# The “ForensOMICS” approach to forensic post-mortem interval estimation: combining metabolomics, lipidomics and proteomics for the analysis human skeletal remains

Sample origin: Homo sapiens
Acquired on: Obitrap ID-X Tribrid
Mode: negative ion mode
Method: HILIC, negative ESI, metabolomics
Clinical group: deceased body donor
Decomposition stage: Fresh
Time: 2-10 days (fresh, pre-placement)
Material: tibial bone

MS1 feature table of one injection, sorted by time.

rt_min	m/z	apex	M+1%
0.81	560.347	4.7e4	-
0.82	517.298	6.6e4	-
1.34	436.875	3.3e4	-
1.43	354.029	3.7e4	-
1.44	697.408	3.0e4	-
1.46	377.294	3.3e4	-
1.47	469.127	5.8e4	-
1.47	377.299	5.5e4	-
1.47	421.278	5.4e4	32
1.47	600.373	5.2e4	47
1.47	422.111	4.6e4	-
1.47	625.448	4.2e4	-
1.47	527.288	4.2e4	39
1.47	641.374	4.0e4	45
1.47	397.087	3.2e4	31
1.47	359.261	3.0e4	-
1.48	569.334	1.0e5	48
1.48	405.302	9.3e4	34
1.48	511.174	9.1e4	34
1.48	420.321	6.0e4	-
1.48	730.436	5.3e4	69
1.48	805.620	4.1e4	59
1.48	375.256	3.5e4	32
1.48	494.359	3.4e4	-
1.49	377.243	6.0e4	-
1.49	536.197	4.1e4	-
1.49	572.342	3.7e4	31
1.49	763.573	3.6e4	78
1.52	675.387	1.3e5	61
1.52	633.340	1.2e5	41
1.52	708.524	4.6e4	-
1.53	438.287	1.4e5	-
1.53	466.300	1.4e5	30
1.53	561.301	1.1e5	35
1.53	361.124	6.7e4	-
1.53	586.324	5.2e4	42
1.53	456.343	3.8e4	-
1.55	473.253	1.2e5	-
1.55	422.256	3.7e4	-
1.55	432.992	3.5e4	-
1.55	668.361	3.0e4	-
1.56	370.074	5.9e4	-
1.56	396.268	3.9e4	-
1.56	1146.526	3.3e4	93
1.56	448.259	3.0e4	-
1.57	481.329	1.3e5	45
1.57	439.282	8.0e4	27
1.57	393.017	5.2e4	-
1.57	407.167	4.3e4	-
1.57	968.450	4.2e4	-
1.57	1104.504	4.0e4	-
1.57	1012.472	3.3e4	-
1.57	1116.519	3.1e4	-
1.57	544.278	3.0e4	-
1.57	528.164	3.0e4	-
1.57	473.290	3.0e4	-
1.58	684.336	1.1e5	-
1.58	364.966	1.1e5	-
1.58	411.268	6.7e4	-
1.58	996.475	5.2e4	52
1.58	1102.516	4.8e4	-
1.58	982.460	3.6e4	82
1.58	414.118	3.0e4	-
1.58	944.962	3.0e4	-
1.59	1089.503	4.7e4	-
1.59	440.959	4.6e4	-
1.59	1154.546	3.7e4	-
1.60	579.161	5.2e4	-
1.60	759.521	3.8e4	-
1.61	1039.484	6.6e4	-
1.61	370.993	5.9e4	-
1.61	1111.515	4.6e4	-
1.61	1054.491	4.5e4	-
1.62	595.249	6.9e4	-
1.62	585.224	6.5e4	-
1.62	926.444	6.2e4	-
1.62	828.385	6.0e4	-
1.62	734.347	5.8e4	-
1.62	606.323	5.6e4	-
1.62	904.421	5.5e4	-
1.62	1088.502	5.1e4	-
1.62	534.282	4.3e4	-
1.63	525.302	9.8e4	-
1.63	404.103	7.7e4	-
1.63	455.100	7.7e4	-
1.63	736.362	7.6e4	-
1.63	610.244	7.4e4	-
1.63	809.327	7.3e4	-
1.63	645.276	7.0e4	-
1.63	621.298	6.6e4	-
1.63	610.281	6.4e4	-
1.63	388.160	5.6e4	-
1.63	549.165	5.6e4	-
1.63	376.983	3.6e4	-
1.64	645.245	1.4e5	30
1.64	420.989	1.4e5	-
1.64	399.237	1.3e5	-
1.64	612.298	1.3e5	48
1.64	553.223	1.1e5	-
1.64	667.339	1.1e5	-
1.64	439.229	9.0e4	-
1.64	416.282	8.9e4	-
1.64	581.217	8.3e4	-
1.64	535.383	8.0e4	-
1.64	532.228	7.7e4	-
1.64	623.314	7.6e4	-
1.64	554.201	7.4e4	-
1.64	665.290	6.8e4	-
1.64	498.022	6.7e4	-
1.64	491.200	6.3e4	-
1.64	541.224	5.8e4	-
1.64	507.217	5.5e4	-
1.64	681.319	5.4e4	-
1.64	700.320	5.2e4	-
1.64	555.203	5.0e4	-
1.64	825.408	4.8e4	-
1.64	574.238	4.1e4	-
1.64	809.376	3.7e4	-
1.65	495.219	1.2e5	-
1.65	513.229	1.2e5	-
1.65	568.272	1.2e5	-
1.65	712.102	1.1e5	73
1.65	439.193	1.1e5	-
1.65	527.245	1.1e5	-
1.65	465.208	1.1e5	-
1.65	710.312	1.1e5	-
1.65	483.219	1.0e5	-
1.65	658.397	1.0e5	53
1.65	594.286	9.9e4	-
1.65	385.221	9.9e4	-
1.65	499.213	9.9e4	-
1.65	530.220	9.1e4	-
1.65	544.311	9.0e4	-
1.65	554.255	8.9e4	-
1.65	609.257	8.9e4	-
1.65	569.255	8.8e4	-
1.65	639.309	8.7e4	-
1.65	564.276	8.2e4	-
1.65	425.214	8.1e4	-
1.65	655.340	7.9e4	-
1.65	705.319	7.9e4	-
1.65	598.282	7.9e4	-
1.65	481.204	7.8e4	-
1.65	503.201	7.7e4	-
1.65	572.266	7.6e4	-
1.65	482.185	7.5e4	-
1.65	616.350	7.4e4	-
1.65	665.324	7.3e4	-
1.65	669.317	7.3e4	-
1.65	766.373	7.2e4	-
1.65	555.239	7.0e4	-
1.65	754.369	6.9e4	-
1.65	550.250	6.8e4	-
1.65	501.229	6.8e4	-
1.65	566.256	6.7e4	-
1.65	525.229	6.7e4	-
1.65	529.223	6.6e4	-
1.65	641.325	6.5e4	-
1.65	651.309	6.1e4	-
1.65	740.355	6.1e4	-
1.65	909.445	6.0e4	-
1.65	582.251	5.7e4	-
1.65	511.214	5.7e4	-
1.65	502.191	5.6e4	-
1.65	533.211	5.5e4	-
1.65	477.185	5.5e4	-
1.65	477.360	5.1e4	-
1.65	807.400	4.8e4	-
1.65	404.168	4.7e4	-
1.65	781.388	4.7e4	-
1.65	399.199	4.7e4	-
1.65	406.148	4.4e4	-
1.65	722.346	4.3e4	-
1.65	560.259	4.1e4	-
1.65	750.343	4.0e4	-
1.65	707.337	3.6e4	-
1.66	544.964	1.5e5	-
1.66	499.250	1.3e5	-
1.66	543.030	1.3e5	-
1.66	393.226	1.3e5	-
1.66	367.211	1.2e5	-
1.66	695.334	1.0e5	-
1.66	582.287	9.7e4	-
1.66	368.156	9.3e4	-
1.66	596.303	9.1e4	-
1.66	600.298	9.1e4	-
1.66	667.306	8.9e4	-
1.66	471.219	8.5e4	42
1.66	428.176	8.5e4	-
1.66	493.240	8.4e4	-
1.66	677.324	8.4e4	-
1.66	542.258	8.3e4	-
1.66	441.159	8.0e4	-
1.66	570.288	7.9e4	-
1.66	353.145	7.9e4	-
1.66	552.277	7.6e4	-
1.66	391.137	7.5e4	-
1.66	434.179	7.1e4	-
1.66	566.291	7.0e4	-
1.66	409.220	6.7e4	-
